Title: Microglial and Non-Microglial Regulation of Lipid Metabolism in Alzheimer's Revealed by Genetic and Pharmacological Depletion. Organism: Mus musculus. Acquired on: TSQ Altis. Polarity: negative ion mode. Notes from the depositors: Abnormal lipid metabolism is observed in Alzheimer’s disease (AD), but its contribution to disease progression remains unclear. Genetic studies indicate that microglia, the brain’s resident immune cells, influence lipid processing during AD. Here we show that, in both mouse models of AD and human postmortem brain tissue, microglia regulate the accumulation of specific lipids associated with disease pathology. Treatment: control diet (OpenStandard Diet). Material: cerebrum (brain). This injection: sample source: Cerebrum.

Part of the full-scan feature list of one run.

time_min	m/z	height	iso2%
0.73	782.5	7.3e4	-
0.73	823.0	5.1e4	-
0.73	652.4	4.3e4	-
0.73	843.4	4.2e4	-
0.73	608.7	4.0e4	-
0.73	914.0	3.7e4	-
0.73	956.1	2.8e4	-
0.73	991.0	2.6e4	-
0.75	741.0	6.0e4	-
0.75	610.5	4.7e4	-
0.75	930.6	4.2e4	-
0.75	972.8	3.8e4	-
0.75	926.5	3.7e4	-
0.75	853.6	3.4e4	-
0.75	941.5	3.4e4	-
0.75	902.0	3.3e4	-
0.75	630.6	2.5e4	-
0.75	982.4	1.8e4	-
0.76	731.2	7.6e4	-
0.76	937.9	4.5e4	-
0.76	787.7	4.4e4	-
0.76	896.4	4.1e4	-
0.76	903.7	3.6e4	-
0.76	632.3	3.5e4	-
0.76	871.9	3.5e4	-
0.76	932.1	2.7e4	-
0.78	846.6	6.9e4	-
0.78	958.9	5.2e4	-
0.78	732.9	5.0e4	-
0.78	736.8	4.1e4	-
0.78	874.3	3.6e4	-
0.78	873.5	3.6e4	-
0.78	951.6	3.0e4	-
0.78	929.9	2.7e4	-
0.79	634.0	5.9e4	-
0.79	649.9	5.5e4	-
0.79	735.9	5.1e4	-
0.79	602.4	4.6e4	-
0.79	964.2	4.3e4	-
0.79	924.6	4.1e4	-
0.79	831.0	4.1e4	-
0.79	663.2	4.0e4	-
0.79	848.0	3.6e4	-
0.79	944.7	2.5e4	-
0.80	717.0	7.9e4	-
0.80	720.5	4.5e4	-
0.80	704.5	4.4e4	-
0.80	734.4	4.4e4	-
0.80	609.7	4.1e4	-
0.80	992.7	3.9e4	-
0.80	985.1	3.7e4	-
0.80	943.1	3.7e4	-
0.80	997.2	3.2e4	-
0.82	818.2	5.6e4	-
0.82	785.0	5.2e4	-
0.82	662.3	4.8e4	-
0.82	697.1	4.3e4	-
0.82	627.7	3.9e4	-
0.82	936.4	3.8e4	-
0.83	806.6	7.1e4	-
0.83	783.1	6.2e4	-
0.83	640.3	5.0e4	-
0.83	670.0	4.8e4	-
0.83	759.0	4.5e4	-
0.83	649.1	4.4e4	-
0.83	677.8	3.9e4	-
0.83	787.2	3.9e4	-
0.83	880.6	3.7e4	-
0.83	665.3	3.2e4	-
0.83	897.5	3.1e4	-
0.83	947.1	2.6e4	-
0.83	996.3	2.4e4	-
0.83	967.7	2.1e4	-
0.84	725.6	7.4e4	-
0.84	878.4	6.6e4	-
0.84	692.9	5.9e4	-
0.84	858.8	4.9e4	-
0.84	721.2	4.4e4	-
0.84	963.4	4.4e4	-
0.84	949.9	3.2e4	-
0.84	955.7	2.9e4	-
0.84	992.2	2.2e4	-
0.86	899.3	4.5e4	-
0.86	827.3	3.9e4	-
0.86	820.8	3.8e4	-
0.86	633.5	3.6e4	-
0.87	884.7	6.3e4	-
0.87	615.7	5.7e4	-
0.87	850.5	4.8e4	-
0.87	620.6	4.0e4	-
0.88	675.9	6.2e4	-
0.88	732.0	4.8e4	-
0.90	669.1	4.2e4	-
0.90	988.0	3.6e4	-
0.90	608.3	3.5e4	-
0.91	657.2	5.9e4	-
0.91	932.9	4.3e4	-
0.92	823.6	5.5e4	-
0.92	692.6	4.7e4	-
0.92	648.3	4.0e4	-
0.92	970.2	3.7e4	-
0.94	634.4	4.3e4	-
0.94	820.0	4.2e4	-
0.94	931.1	3.3e4	-
